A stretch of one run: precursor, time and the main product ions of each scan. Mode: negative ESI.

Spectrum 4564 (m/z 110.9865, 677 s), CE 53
| m/z | rel. int. |
|---|---|
| 78.9595 | 999 |

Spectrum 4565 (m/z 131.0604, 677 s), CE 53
| m/z | rel. int. |
|---|---|
| 88.0411 | 507 |
| 89.0444 | 999 |

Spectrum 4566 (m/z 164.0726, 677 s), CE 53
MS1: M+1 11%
| m/z | rel. int. |
|---|---|
| 54.9241 | 305 |
| 72.0092 | 512 |
| 91.9914 | 754 |
| 114.8883 | 365 |
| 118.0527 | 440 |
| 147.0464 | 999 |
| 164.0728 | 700 |

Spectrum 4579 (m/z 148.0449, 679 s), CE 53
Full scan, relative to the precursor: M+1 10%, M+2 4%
| m/z | rel. int. |
|---|---|
| 54.7099 | 925 |
| 68.3762 | 974 |
| 77.4306 | 988 |
| 80.4601 | 999 |
| 85.2634 | 835 |
| 89.5904 | 888 |
| 108.9175 | 978 |

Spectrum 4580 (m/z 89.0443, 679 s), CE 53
| m/z | rel. int. |
|---|---|
| 62.9340 | 700 |
| 71.0139 | 999 |
| 87.0097 | 742 |

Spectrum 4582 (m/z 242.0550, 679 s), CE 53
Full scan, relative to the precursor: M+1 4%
| m/z | rel. int. |
|---|---|
| 78.9594 | 999 |
| 110.9868 | 56 |

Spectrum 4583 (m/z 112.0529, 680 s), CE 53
| m/z | rel. int. |
|---|---|
| 60.8753 | 101 |
| 61.1385 | 127 |
| 61.2032 | 120 |
| 62.6638 | 122 |
| 66.7197 | 121 |
| 78.9594 | 961 |
| 97.0294 | 285 |
| 110.5061 | 155 |
| 112.0531 | 999 |

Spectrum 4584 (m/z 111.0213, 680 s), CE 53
| m/z | rel. int. |
|---|---|
| 78.9594 | 999 |

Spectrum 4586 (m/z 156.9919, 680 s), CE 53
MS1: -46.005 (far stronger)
| m/z | rel. int. |
|---|---|
| 78.9595 | 999 |
| 110.9867 | 52 |

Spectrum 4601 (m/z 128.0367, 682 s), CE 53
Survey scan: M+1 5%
| m/z | rel. int. |
|---|---|
| 60.5619 | 110 |
| 78.9417 | 99 |
| 91.9930 | 195 |
| 116.2465 | 127 |
| 128.0371 | 999 |

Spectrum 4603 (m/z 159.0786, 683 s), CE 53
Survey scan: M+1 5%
| m/z | rel. int. |
|---|---|
| 58.0104 | 189 |
| 88.0409 | 578 |
| 92.0209 | 229 |
| 159.0792 | 999 |

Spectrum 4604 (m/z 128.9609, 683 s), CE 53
| m/z | rel. int. |
|---|---|
| 78.9596 | 350 |
| 79.0733 | 385 |
| 84.9437 | 999 |
| 91.9922 | 839 |

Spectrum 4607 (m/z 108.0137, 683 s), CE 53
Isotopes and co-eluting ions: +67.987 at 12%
| m/z | rel. int. |
|---|---|
| 63.9625 | 999 |
| 64.9703 | 80 |
| 91.9908 | 37 |

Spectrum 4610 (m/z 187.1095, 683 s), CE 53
| m/z | rel. int. |
|---|---|
| 73.0968 | 427 |
| 91.9914 | 999 |
| 103.0778 | 505 |
| 145.1000 | 925 |
| 157.8579 | 490 |

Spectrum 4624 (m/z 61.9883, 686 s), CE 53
| m/z | rel. int. |
|---|---|
| 61.9883 | 999 |

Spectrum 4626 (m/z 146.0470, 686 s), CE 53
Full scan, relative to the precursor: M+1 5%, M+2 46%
| m/z | rel. int. |
|---|---|
| 91.9885 | 80 |
| 91.9934 | 58 |
| 102.0571 | 999 |
| 128.0369 | 357 |
| 146.0474 | 309 |

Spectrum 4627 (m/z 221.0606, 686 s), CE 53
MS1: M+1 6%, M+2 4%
| m/z | rel. int. |
|---|---|
| 69.9443 | 421 |
| 91.9893 | 999 |
| 91.9942 | 537 |
| 94.9320 | 444 |
| 97.0420 | 720 |
| 109.1420 | 465 |
| 143.0841 | 624 |
| 164.1600 | 590 |

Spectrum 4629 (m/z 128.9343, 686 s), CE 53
| m/z | rel. int. |
|---|---|
| 59.3713 | 213 |
| 64.3189 | 220 |
| 68.1304 | 224 |
| 70.5779 | 203 |
| 84.1203 | 235 |
| 84.7858 | 239 |
| 84.9438 | 999 |
| 91.9907 | 277 |
| 106.1958 | 240 |
| 121.5397 | 279 |

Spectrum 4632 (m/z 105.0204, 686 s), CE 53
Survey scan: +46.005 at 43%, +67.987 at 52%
| m/z | rel. int. |
|---|---|
| 59.0137 | 999 |
| 66.0693 | 225 |
| 78.8986 | 209 |
| 105.0204 | 475 |

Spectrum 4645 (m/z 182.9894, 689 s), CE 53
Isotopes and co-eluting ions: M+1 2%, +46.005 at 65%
| m/z | rel. int. |
|---|---|
| 68.9959 | 999 |
| 112.9871 | 250 |

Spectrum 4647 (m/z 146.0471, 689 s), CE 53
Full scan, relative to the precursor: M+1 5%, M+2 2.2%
| m/z | rel. int. |
|---|---|
| 61.9883 | 210 |
| 62.9604 | 72 |
| 91.9896 | 85 |
| 102.0572 | 240 |
| 103.0542 | 141 |
| 103.0606 | 999 |
| 129.0402 | 577 |

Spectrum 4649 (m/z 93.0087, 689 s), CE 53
| m/z | rel. int. |
|---|---|
| 72.7549 | 829 |
| 93.0105 | 999 |

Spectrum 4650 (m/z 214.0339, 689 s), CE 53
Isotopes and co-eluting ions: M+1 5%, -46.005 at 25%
| m/z | rel. int. |
|---|---|
| 91.9920 | 417 |
| 97.8558 | 133 |
| 100.0417 | 301 |
| 102.0573 | 999 |
| 128.0372 | 665 |
| 146.0479 | 885 |
| 168.0296 | 440 |

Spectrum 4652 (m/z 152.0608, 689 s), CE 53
| m/z | rel. int. |
|---|---|
| 68.9594 | 221 |
| 91.9933 | 271 |
| 103.0122 | 239 |
| 103.8910 | 230 |
| 107.0677 | 999 |
| 134.0506 | 355 |
| 152.0608 | 477 |

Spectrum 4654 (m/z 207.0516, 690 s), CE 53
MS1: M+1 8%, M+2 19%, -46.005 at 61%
| m/z | rel. int. |
|---|---|
| 56.0358 | 238 |
| 61.9884 | 999 |
| 91.9930 | 404 |
| 203.1908 | 243 |

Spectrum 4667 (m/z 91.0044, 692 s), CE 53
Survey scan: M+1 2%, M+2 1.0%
| m/z | rel. int. |
|---|---|
| 71.2284 | 999 |
| 78.2827 | 880 |

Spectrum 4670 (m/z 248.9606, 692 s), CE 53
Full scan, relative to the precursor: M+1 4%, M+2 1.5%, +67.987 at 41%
| m/z | rel. int. |
|---|---|
| 84.9914 | 50 |
| 112.9871 | 999 |

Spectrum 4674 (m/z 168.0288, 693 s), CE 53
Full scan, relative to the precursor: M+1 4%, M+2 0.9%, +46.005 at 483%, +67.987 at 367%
| m/z | rel. int. |
|---|---|
| 68.8822 | 111 |
| 80.6408 | 109 |
| 86.7339 | 118 |
| 100.0415 | 999 |
| 158.3697 | 160 |
| 168.0291 | 981 |

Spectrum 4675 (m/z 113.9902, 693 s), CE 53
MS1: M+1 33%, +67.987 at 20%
| m/z | rel. int. |
|---|---|
| 55.9868 | 328 |
| 77.0907 | 399 |
| 91.9937 | 999 |
| 105.0737 | 392 |

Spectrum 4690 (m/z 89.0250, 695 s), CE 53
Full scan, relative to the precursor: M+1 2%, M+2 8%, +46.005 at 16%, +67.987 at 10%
| m/z | rel. int. |
|---|---|
| 50.0026 | 21 |
| 62.1001 | 22 |
| 75.0624 | 25 |
| 84.2015 | 24 |
| 89.0251 | 999 |

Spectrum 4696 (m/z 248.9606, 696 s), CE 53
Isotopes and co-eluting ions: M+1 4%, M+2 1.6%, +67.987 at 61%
| m/z | rel. int. |
|---|---|
| 91.9917 | 999 |
| 93.9696 | 157 |
| 112.9863 | 268 |
| 113.9904 | 255 |
| 173.0335 | 179 |
| 174.1395 | 163 |

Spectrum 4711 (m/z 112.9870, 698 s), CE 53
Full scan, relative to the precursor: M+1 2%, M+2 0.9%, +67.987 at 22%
| m/z | rel. int. |
|---|---|
| 60.8145 | 204 |
| 62.2588 | 205 |
| 62.8642 | 213 |
| 68.9959 | 999 |
| 84.9911 | 874 |
| 91.9902 | 799 |
| 95.6784 | 272 |

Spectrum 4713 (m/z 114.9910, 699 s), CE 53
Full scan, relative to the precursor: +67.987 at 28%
| m/z | rel. int. |
|---|---|
| 54.5151 | 945 |
| 57.5168 | 999 |
| 93.6396 | 984 |

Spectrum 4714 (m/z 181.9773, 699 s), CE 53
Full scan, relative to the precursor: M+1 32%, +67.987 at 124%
| m/z | rel. int. |
|---|---|
| 91.9898 | 839 |
| 91.9951 | 415 |
| 94.9766 | 290 |
| 108.1100 | 318 |
| 113.9903 | 999 |

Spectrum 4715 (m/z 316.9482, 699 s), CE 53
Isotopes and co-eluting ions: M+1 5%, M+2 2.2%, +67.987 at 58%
| m/z | rel. int. |
|---|---|
| 56.9615 | 209 |
| 75.0852 | 255 |
| 91.9885 | 999 |
| 91.9947 | 555 |
| 112.9876 | 663 |
| 113.9909 | 704 |
| 142.8284 | 263 |
| 150.9964 | 272 |
| 190.0600 | 264 |

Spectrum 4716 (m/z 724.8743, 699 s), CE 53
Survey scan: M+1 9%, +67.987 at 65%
| m/z | rel. int. |
|---|---|
| 89.9292 | 43 |
| 91.9908 | 157 |
| 112.9871 | 999 |
| 121.9231 | 46 |
| 146.8400 | 46 |
| 207.1467 | 52 |
| 404.0866 | 48 |
| 452.9255 | 166 |
| 520.9145 | 71 |
| 559.7929 | 52 |
| 588.8979 | 131 |

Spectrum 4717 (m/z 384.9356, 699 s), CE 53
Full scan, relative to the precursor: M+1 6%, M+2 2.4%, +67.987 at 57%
| m/z | rel. int. |
|---|---|
| 57.9521 | 290 |
| 69.8899 | 316 |
| 91.9879 | 517 |
| 91.9939 | 754 |
| 112.9870 | 999 |
| 113.9906 | 480 |
| 268.1022 | 435 |
| 302.0556 | 409 |

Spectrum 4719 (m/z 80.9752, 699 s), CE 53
| m/z | rel. int. |
|---|---|
| 56.9852 | 849 |
| 58.0494 | 824 |
| 63.5602 | 981 |
| 66.1024 | 999 |

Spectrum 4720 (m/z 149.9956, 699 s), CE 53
| m/z | rel. int. |
|---|---|
| 62.3737 | 609 |
| 68.6070 | 584 |
| 100.2302 | 710 |
| 102.5220 | 700 |
| 116.4687 | 618 |
| 118.0107 | 826 |
| 130.0672 | 929 |
| 149.9950 | 999 |

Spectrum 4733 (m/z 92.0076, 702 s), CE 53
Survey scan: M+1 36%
| m/z | rel. int. |
|---|---|
| 55.5724 | 959 |
| 79.8848 | 921 |
| 82.7953 | 999 |

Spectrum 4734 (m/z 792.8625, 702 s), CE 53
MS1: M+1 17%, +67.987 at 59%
| m/z | rel. int. |
|---|---|
| 91.9915 | 120 |
| 112.9870 | 999 |
| 230.9327 | 74 |
| 505.2199 | 73 |
| 520.9114 | 113 |
| 588.9119 | 74 |
| 661.1304 | 83 |
| 780.5163 | 83 |

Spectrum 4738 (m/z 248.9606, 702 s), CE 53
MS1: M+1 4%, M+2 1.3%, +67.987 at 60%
| m/z | rel. int. |
|---|---|
| 58.0348 | 385 |
| 68.9959 | 999 |
| 91.9917 | 746 |
| 149.0988 | 615 |
| 239.8407 | 495 |

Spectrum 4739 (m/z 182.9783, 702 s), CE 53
| m/z | rel. int. |
|---|---|
| 68.9958 | 999 |
| 112.9871 | 247 |

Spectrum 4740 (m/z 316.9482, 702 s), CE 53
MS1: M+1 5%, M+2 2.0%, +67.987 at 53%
| m/z | rel. int. |
|---|---|
| 50.7249 | 827 |
| 51.0897 | 682 |
| 70.5808 | 879 |
| 71.8470 | 744 |
| 86.7172 | 862 |
| 195.1051 | 911 |
| 199.1629 | 999 |
| 252.5528 | 828 |

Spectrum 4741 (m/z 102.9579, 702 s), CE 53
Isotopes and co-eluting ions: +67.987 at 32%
| m/z | rel. int. |
|---|---|
| 52.5708 | 905 |
| 55.1239 | 860 |
| 57.0985 | 858 |
| 59.4649 | 999 |

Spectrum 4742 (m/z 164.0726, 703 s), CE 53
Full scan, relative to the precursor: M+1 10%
| m/z | rel. int. |
|---|---|
| 72.0095 | 490 |
| 91.9911 | 616 |
| 135.9465 | 447 |
| 147.0462 | 999 |
| 164.0732 | 897 |

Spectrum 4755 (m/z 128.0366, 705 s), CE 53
| m/z | rel. int. |
|---|---|
| 76.2466 | 134 |
| 80.7637 | 129 |
| 84.9295 | 125 |
| 116.6156 | 155 |
| 128.0369 | 999 |

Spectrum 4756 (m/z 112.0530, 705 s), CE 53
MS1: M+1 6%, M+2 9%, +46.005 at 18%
| m/z | rel. int. |
|---|---|
| 60.6697 | 45 |
| 70.6017 | 45 |
| 71.1713 | 48 |
| 72.7803 | 49 |
| 74.3818 | 49 |
| 86.7260 | 53 |
| 112.0530 | 999 |

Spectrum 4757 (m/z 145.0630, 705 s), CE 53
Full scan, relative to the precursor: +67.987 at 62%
| m/z | rel. int. |
|---|---|
| 52.2980 | 278 |
| 55.8143 | 265 |
| 58.3924 | 249 |
| 62.4400 | 253 |
| 67.3534 | 284 |
| 127.0529 | 999 |
| 145.0634 | 556 |

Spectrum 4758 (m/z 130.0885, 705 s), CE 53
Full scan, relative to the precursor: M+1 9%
| m/z | rel. int. |
|---|---|
| 61.9884 | 999 |
| 88.0408 | 129 |
| 91.9928 | 217 |
| 118.1561 | 117 |
| 130.0886 | 500 |

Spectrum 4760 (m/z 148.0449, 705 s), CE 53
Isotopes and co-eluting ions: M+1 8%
| m/z | rel. int. |
|---|---|
| 91.9892 | 999 |
| 91.9941 | 638 |
| 114.8488 | 606 |
| 123.1544 | 748 |

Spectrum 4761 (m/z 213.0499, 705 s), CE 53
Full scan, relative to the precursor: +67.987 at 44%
| m/z | rel. int. |
|---|---|
| 84.0466 | 167 |
| 127.0526 | 494 |
| 128.0371 | 279 |
| 145.0632 | 999 |
| 196.9737 | 201 |

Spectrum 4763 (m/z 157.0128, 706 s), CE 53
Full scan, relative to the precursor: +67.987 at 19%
| m/z | rel. int. |
|---|---|
| 50.7598 | 229 |
| 85.1982 | 317 |
| 89.0251 | 999 |
| 91.9929 | 442 |
| 104.5824 | 297 |

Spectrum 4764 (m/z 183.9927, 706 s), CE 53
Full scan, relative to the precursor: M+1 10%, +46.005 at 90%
| m/z | rel. int. |
|---|---|
| 53.0845 | 118 |
| 68.9958 | 999 |
| 69.9992 | 591 |
| 91.9921 | 176 |
| 112.9872 | 191 |
| 113.9906 | 344 |
| 119.8359 | 151 |

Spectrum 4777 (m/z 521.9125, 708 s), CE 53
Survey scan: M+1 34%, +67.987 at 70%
| m/z | rel. int. |
|---|---|
| 56.0040 | 138 |
| 60.9064 | 175 |
| 81.1076 | 166 |
| 91.9920 | 999 |
| 153.9768 | 175 |
| 200.8372 | 183 |
| 367.0248 | 178 |

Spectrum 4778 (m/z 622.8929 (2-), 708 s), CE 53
| m/z | rel. int. |
|---|---|
| 86.7034 | 531 |
| 91.9890 | 999 |
| 91.9941 | 671 |
| 94.9540 | 447 |
| 104.2169 | 456 |
| 106.7909 | 446 |
| 110.6294 | 537 |
| 112.9868 | 784 |
| 114.0278 | 460 |
| 129.4173 | 468 |
| 155.4350 | 470 |
| 196.3719 | 548 |
| 199.9370 | 488 |
| 389.4987 | 537 |
| 663.2469 | 573 |

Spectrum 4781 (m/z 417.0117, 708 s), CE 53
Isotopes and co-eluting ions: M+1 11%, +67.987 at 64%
| m/z | rel. int. |
|---|---|
| 54.9080 | 135 |
| 74.0251 | 151 |
| 81.9304 | 156 |
| 84.0463 | 150 |
| 91.9926 | 257 |
| 99.1111 | 136 |
| 127.0529 | 239 |
| 128.0368 | 133 |
| 145.0635 | 999 |
| 167.0450 | 179 |
| 187.0806 | 135 |
| 347.3255 | 156 |

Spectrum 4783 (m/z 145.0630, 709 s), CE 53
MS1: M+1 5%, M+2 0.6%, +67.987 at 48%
| m/z | rel. int. |
|---|---|
| 91.9892 | 999 |
| 91.9951 | 734 |
| 102.0573 | 819 |
| 128.0563 | 543 |

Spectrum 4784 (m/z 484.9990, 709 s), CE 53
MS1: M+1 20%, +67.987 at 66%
| m/z | rel. int. |
|---|---|
| 52.4125 | 134 |
| 72.2332 | 139 |
| 86.2273 | 159 |
| 87.8950 | 139 |
| 91.9913 | 232 |
| 132.1977 | 145 |
| 145.0631 | 999 |
| 145.5583 | 159 |
| 199.4794 | 157 |
| 312.6445 | 159 |

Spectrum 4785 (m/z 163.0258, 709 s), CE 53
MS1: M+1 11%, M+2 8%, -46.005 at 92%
| m/z | rel. int. |
|---|---|
| 56.1956 | 666 |
| 61.3054 | 845 |
| 64.3213 | 722 |
| 78.2023 | 999 |
| 97.8518 | 770 |

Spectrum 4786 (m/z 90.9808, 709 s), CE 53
| m/z | rel. int. |
|---|---|
| 52.8402 | 999 |
| 66.9576 | 926 |

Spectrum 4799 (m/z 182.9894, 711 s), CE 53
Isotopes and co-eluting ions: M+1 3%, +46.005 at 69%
| m/z | rel. int. |
|---|---|
| 68.9958 | 999 |
| 112.9870 | 252 |

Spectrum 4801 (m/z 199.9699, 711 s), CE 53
| m/z | rel. int. |
|---|---|
| 55.0134 | 146 |
| 74.0073 | 527 |
| 76.0702 | 171 |
| 80.9657 | 999 |
| 91.9921 | 175 |
| 101.8667 | 191 |
| 112.9389 | 279 |

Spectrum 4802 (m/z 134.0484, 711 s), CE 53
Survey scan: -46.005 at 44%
| m/z | rel. int. |
|---|---|
| 58.9637 | 158 |
| 60.0195 | 165 |
| 91.9883 | 208 |
| 91.9934 | 173 |
| 92.0263 | 309 |
| 107.0376 | 480 |
| 123.0514 | 163 |
| 134.0486 | 999 |

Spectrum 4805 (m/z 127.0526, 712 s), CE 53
| m/z | rel. int. |
|---|---|
| 52.8159 | 444 |
| 59.0138 | 574 |
| 67.6992 | 463 |
| 68.3416 | 487 |
| 82.0309 | 447 |
| 82.8205 | 489 |
| 82.9467 | 999 |

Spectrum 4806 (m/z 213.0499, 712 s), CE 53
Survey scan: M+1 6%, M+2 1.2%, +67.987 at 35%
| m/z | rel. int. |
|---|---|
| 79.0083 | 699 |
| 92.9505 | 688 |
| 95.0436 | 726 |
| 146.0657 | 999 |
| 195.1619 | 695 |

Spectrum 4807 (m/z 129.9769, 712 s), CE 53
| m/z | rel. int. |
|---|---|
| 61.9884 | 999 |
| 88.0412 | 139 |
| 127.1140 | 47 |

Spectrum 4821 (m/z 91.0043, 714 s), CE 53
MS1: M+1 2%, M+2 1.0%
| m/z | rel. int. |
|---|---|
| 59.0481 | 852 |
| 60.9043 | 762 |
| 82.1394 | 999 |

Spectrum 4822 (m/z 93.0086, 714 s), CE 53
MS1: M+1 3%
| m/z | rel. int. |
|---|---|
| 50.2566 | 590 |
| 50.2954 | 528 |
| 52.2452 | 593 |
| 53.8230 | 603 |
| 65.0144 | 763 |
| 69.8629 | 639 |
| 93.0105 | 999 |

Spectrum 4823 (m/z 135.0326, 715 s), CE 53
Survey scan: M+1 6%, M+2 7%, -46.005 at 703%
| m/z | rel. int. |
|---|---|
| 65.0146 | 536 |
| 66.0099 | 91 |
| 89.0252 | 326 |
| 90.0143 | 93 |
| 92.0263 | 999 |
| 103.1026 | 97 |
| 135.0328 | 795 |

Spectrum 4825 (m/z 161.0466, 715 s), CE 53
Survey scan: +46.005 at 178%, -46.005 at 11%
| m/z | rel. int. |
|---|---|
| 59.0138 | 572 |
| 73.0298 | 999 |
| 88.0028 | 540 |
| 91.9904 | 635 |
| 131.8538 | 550 |
| 134.1141 | 649 |
| 151.1770 | 701 |

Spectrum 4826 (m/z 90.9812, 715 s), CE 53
| m/z | rel. int. |
|---|---|
| 54.0563 | 838 |
| 54.9506 | 903 |
| 55.9519 | 749 |
| 57.0166 | 880 |
| 76.9576 | 999 |
| 81.0447 | 857 |
| 85.0041 | 910 |
| 85.9590 | 991 |

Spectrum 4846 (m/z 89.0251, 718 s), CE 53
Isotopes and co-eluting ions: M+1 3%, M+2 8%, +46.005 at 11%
| m/z | rel. int. |
|---|---|
| 55.5284 | 18 |
| 57.2419 | 17 |
| 66.3101 | 18 |
| 71.0141 | 36 |
| 78.5697 | 16 |
| 87.0092 | 20 |
| 89.0251 | 999 |

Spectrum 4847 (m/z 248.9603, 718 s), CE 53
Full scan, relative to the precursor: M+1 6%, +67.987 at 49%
| m/z | rel. int. |
|---|---|
| 53.0408 | 468 |
| 63.9308 | 558 |
| 112.9869 | 999 |
| 227.2587 | 572 |

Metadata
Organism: Mus musculus
Mass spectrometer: Thermo Q Exactive Orbitrap
Dose: 3 µg per mouse
Treatment: intracerebroventricular leptin
Time: 4 h after injection
Material: duodenum intestinal content
This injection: chromatography: HILIC; Merck SeQuant ZIC-HILIC (150 x 2.1 mm, 5 µm); sample source: Intestinal content
Data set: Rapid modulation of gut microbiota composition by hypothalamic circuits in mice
